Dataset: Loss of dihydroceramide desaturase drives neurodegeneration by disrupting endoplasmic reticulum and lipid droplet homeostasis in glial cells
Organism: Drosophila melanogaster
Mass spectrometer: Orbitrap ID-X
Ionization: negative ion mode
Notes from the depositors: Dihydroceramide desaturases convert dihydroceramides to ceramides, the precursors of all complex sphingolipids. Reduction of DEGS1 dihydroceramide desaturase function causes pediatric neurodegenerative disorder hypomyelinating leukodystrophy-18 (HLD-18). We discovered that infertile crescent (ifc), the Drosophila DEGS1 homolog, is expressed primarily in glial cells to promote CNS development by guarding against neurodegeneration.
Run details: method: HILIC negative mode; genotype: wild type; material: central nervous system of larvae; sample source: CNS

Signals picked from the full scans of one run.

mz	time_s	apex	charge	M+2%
179.056	285	9.6e3	-	-
136.943	285	4.2e3	-	-
211.084	285	3.2e3	-	-
115.051	285	2.4e3	-	-
110.940	285	2.0e3	-	-
115.059	287	1.9e4	-	-
137.940	287	4.8e3	-	-
127.897	287	2.3e3	-	-
86.025	287	2.1e3	-	-
367.106	289	1.8e4	1	-
143.035	289	1.4e4	-	-
101.024	289	1.4e4	-	-
71.014	289	7.5e3	-	-
215.033	289	6.1e3	-	-
122.907	289	5.2e3	-	-
153.017	289	4.0e3	-	-
174.956	289	4.0e3	-	-
366.109	289	3.5e3	-	-
119.035	289	3.2e3	-	-
115.058	289	2.9e3	-	-
151.051	289	2.4e3	-	-
217.030	289	2.2e3	-	-
134.036	289	2.2e3	-	-
117.046	289	2.2e3	-	-
205.072	289	1.9e3	-	-
96.985	289	1.9e3	-	-
161.035	289	1.8e3	-	-
113.024	290	1.2e4	-	-
283.030	290	1.2e4	-	-
361.007	290	1.1e4	-	-
157.123	290	6.5e3	-	-
142.051	290	5.2e3	-	-
170.997	290	5.1e3	-	-
118.041	290	3.6e3	-	-
157.036	290	3.4e3	-	-
112.004	290	3.0e3	-	-
360.011	290	2.2e3	-	-
282.034	290	2.2e3	-	-
113.023	290	2.0e3	-	-
159.031	292	6.3e3	-	-
161.045	292	6.2e3	-	-
141.030	292	5.7e3	-	-
132.020	292	4.8e3	-	-
117.019	292	4.5e3	-	-
131.035	292	4.4e3	-	-
155.046	292	4.4e3	-	-
108.020	292	3.6e3	-	-
94.030	292	2.7e3	-	-
125.024	292	2.1e3	-	-
123.020	292	1.9e3	-	-
255.229	294	1.4e4	-	-
283.259	294	8.5e3	-	-
130.051	294	3.9e3	-	-
162.031	294	3.6e3	-	-
148.051	294	3.4e3	-	-
101.061	294	2.8e3	-	-
146.046	294	2.7e3	-	-
124.040	294	2.7e3	-	-
122.025	294	2.5e3	-	-
143.071	294	2.5e3	-	-
159.066	294	2.2e3	-	-
150.067	294	1.9e3	-	-
114.936	296	1.9e4	-	-
129.056	296	4.1e3	-	-
137.035	296	4.1e3	-	-
81.046	296	3.1e3	-	-
136.040	296	3.0e3	-	-
195.906	296	3.0e3	-	-
93.035	296	2.7e3	-	-
299.025	296	2.5e3	-	-
110.985	298	9.7e3	-	-
96.009	298	4.9e3	-	-
282.085	298	3.7e3	-	-
115.051	298	2.9e3	-	-
112.004	298	2.4e3	-	-
166.957	298	1.9e3	-	-
134.036	298	1.9e3	-	-
77.014	298	1.8e3	-	-
78.959	300	4.6e3	-	-
111.056	300	3.1e3	-	-
158.047	300	2.1e3	-	-
146.025	300	2.1e3	-	-
237.091	300	2.1e3	-	-
99.926	302	6.9e3	-	-
259.094	302	5.4e3	-	-
135.045	302	4.6e3	-	-
117.929	302	3.7e3	-	-
115.040	302	3.1e3	-	-
158.036	302	3.1e3	-	-
298.914	302	2.3e3	-	-
94.030	302	2.2e3	-	-
131.046	302	2.1e3	-	-
110.940	302	1.8e3	-	-
136.051	304	4.9e3	-	-
120.057	304	4.2e3	-	-
139.051	304	3.1e3	-	-
132.056	304	2.5e3	-	-
100.040	304	2.4e3	-	-
74.025	305	2.2e4	-	-
157.052	305	1.3e4	-	-
391.154	305	6.9e3	-	-
74.024	305	5.8e3	-	-
172.063	305	5.4e3	-	-
169.098	305	5.4e3	-	-
137.940	305	3.9e3	-	-
156.041	305	3.8e3	-	-
148.051	305	3.6e3	-	-
122.036	305	3.2e3	-	-
98.967	305	2.9e3	-	-
107.050	305	2.4e3	-	-
170.036	305	1.9e3	-	-
440.873	305	1.8e3	-	-
98.025	307	2.3e4	1	-
202.048	307	2.2e4	-	-
112.984	307	7.3e3	-	-
133.041	307	6.0e3	-	-
163.040	307	5.9e3	-	-
119.050	307	5.9e3	-	-
383.122	307	5.4e3	-	-
109.041	307	5.0e3	-	-
94.013	307	4.7e3	-	-
142.051	307	4.5e3	-	-
93.035	307	4.4e3	-	-
118.041	307	4.1e3	-	-
222.098	307	4.0e3	-	-
144.020	307	3.7e3	-	-
105.936	307	3.5e3	-	-
156.057	307	2.7e3	-	-
187.097	307	2.5e3	-	-
964.972	307	2.4e3	-	-
354.031	307	2.3e3	-	-
117.055	307	2.0e3	-	-
159.031	309	5.7e3	-	-
187.109	309	5.0e3	-	-
173.494	309	4.9e3	-	-
98.967	311	3.0e3	-	-
164.039	313	1.7e4	-	-
144.056	313	4.0e3	-	-
124.040	313	3.2e3	-	-
105.046	313	2.8e3	-	-
127.897	313	2.3e3	-	-
164.037	313	2.2e3	-	-
89.024	315	2.1e4	-	-
181.072	315	1.1e4	-	-
320.092	315	9.1e3	-	-
88.004	315	6.1e3	-	-
125.035	315	4.4e3	-	-
197.958	315	2.5e3	-	-
220.936	315	2.3e3	-	-
158.082	315	2.2e3	-	-
131.046	315	1.8e3	-	-
276.932	317	7.0e3	-	-
115.040	317	3.1e3	-	-
99.045	317	2.1e3	-	-
115.076	317	2.1e3	-	-
161.045	319	2.1e4	1	-
141.021	319	1.2e4	-	-
283.259	319	7.9e3	-	-
336.898	319	5.3e3	-	-
272.883	319	4.4e3	-	-
155.036	319	2.7e3	-	-
298.914	319	2.5e3	-	-
96.960	319	2.3e3	-	-
380.906	319	2.1e3	-	-
275.935	319	2.0e3	-	-
96.985	319	1.9e3	-	-
339.200	319	1.8e3	-	-
194.906	320	2.3e4	-	-
195.811	320	1.7e4	-	-
172.958	320	1.1e4	-	-
198.954	320	9.0e3	-	-
141.030	320	5.4e3	-	-
143.035	320	3.6e3	-	-
144.975	320	3.4e3	-	-
111.056	320	3.4e3	-	-
85.004	320	2.6e3	-	-
113.024	320	2.2e3	-	-
129.092	320	1.8e3	-	-
174.956	322	5.3e3	-	-
129.019	322	4.9e3	-	-
87.045	322	4.6e3	-	-
155.046	322	3.9e3	-	-
195.906	322	3.5e3	-	-
159.031	324	5.4e3	-	-
137.035	324	4.4e3	-	-
98.967	324	3.2e3	-	-
139.051	324	3.1e3	-	-
115.051	324	2.9e3	-	-
153.030	324	2.6e3	-	-
103.015	324	2.6e3	-	-
123.056	324	2.3e3	-	-
162.067	324	2.2e3	-	-
132.020	326	6.0e3	-	-
173.493	326	4.6e3	-	-
136.943	326	2.5e3	-	-
101.061	326	2.3e3	-	-
499.053	328	6.2e3	-	-
401.947	328	3.5e3	-	-
132.056	328	3.1e3	-	-
125.004	328	2.6e3	-	-
